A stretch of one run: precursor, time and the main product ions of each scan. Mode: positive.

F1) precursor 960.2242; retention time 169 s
Main peaks, 10-100%: 339.1823,340.1899,341.1982,357.1924,644.0115,645.0143. Other peaks, 0-10%: 342.1992,343.2118.

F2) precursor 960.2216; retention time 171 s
Main peaks, 10-100%: 339.1815,340.1860,341.1988,357.1938,644.0135,645.0137. Other peaks, 0-10%: 342.1996,343.2129,358.1935,646.0146.

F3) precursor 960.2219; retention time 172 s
Main peaks, 10-100%: 339.1828,340.1878,341.2000,342.2013,357.1942,644.0099,645.0149. Other peaks, 0-10%: 337.1682,343.2121,344.2159.

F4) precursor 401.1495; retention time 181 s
Main peaks, 10-100%: 341.1249,342.1284,401.1491. Other peaks, 0-10%: 115.9300,133.9406,255.1587,269.1041,341.1925,343.1317,399.2093.

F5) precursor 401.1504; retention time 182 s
Main peaks, 10-100%: 197.1108,241.1061,341.1260,341.1964,342.1267,401.1493. Other peaks, 0-10%: 115.9304,119.0564,133.9446,195.0944.

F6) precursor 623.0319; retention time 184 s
Main peaks, 10-100%: 331.9438,393.9635,413.9697,415.9654,455.9820,475.9893,477.9850,540.0038,558.0143,623.0317.

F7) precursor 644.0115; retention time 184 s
Main peaks, 10-100%: 325.2020,327.2199,328.2240,339.1767,341.1996,602.0293,644.0135. Other peaks, 0-10%: 355.1804,393.9685,455.9828.

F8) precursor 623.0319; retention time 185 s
Main peaks, 10-100%: 393.9626,413.9696,415.9655,455.9821,475.9890,477.9850,540.0037,558.0147,623.0317. Other peaks, 0-10%: 331.9429.

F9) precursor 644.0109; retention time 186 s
Main peaks, 10-100%: 325.2036,327.2175,339.1828,341.1986,602.0244,644.0099. Other peaks, 0-10%: 326.2030,328.2262,343.2159,622.0281.

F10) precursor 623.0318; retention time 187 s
Main peaks, 10-100%: 331.9421,393.9629,413.9706,415.9651,455.9828,475.9889,477.9848,540.0037,558.0157,623.0313.

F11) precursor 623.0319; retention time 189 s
Main peaks, 10-100%: 393.9637,413.9696,415.9670,455.9823,475.9890,477.9845,540.0037,558.0150,623.0322. Other peaks, 0-10%: 331.9435.

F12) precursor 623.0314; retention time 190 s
Main peaks, 10-100%: 393.9633,413.9706,415.9659,455.9815,475.9889,477.9849,540.0036,558.0151,623.0315. Other peaks, 0-10%: 541.0070.

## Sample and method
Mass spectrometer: maXis
Run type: standard
Material: cembrane diterpene reference compounds
Extract: dichloromethane-methanol (1:1)
Method: C18 reverse phase, ESI positive, maXis
Data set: Sarcophyton coral samples from Palau
Keywords: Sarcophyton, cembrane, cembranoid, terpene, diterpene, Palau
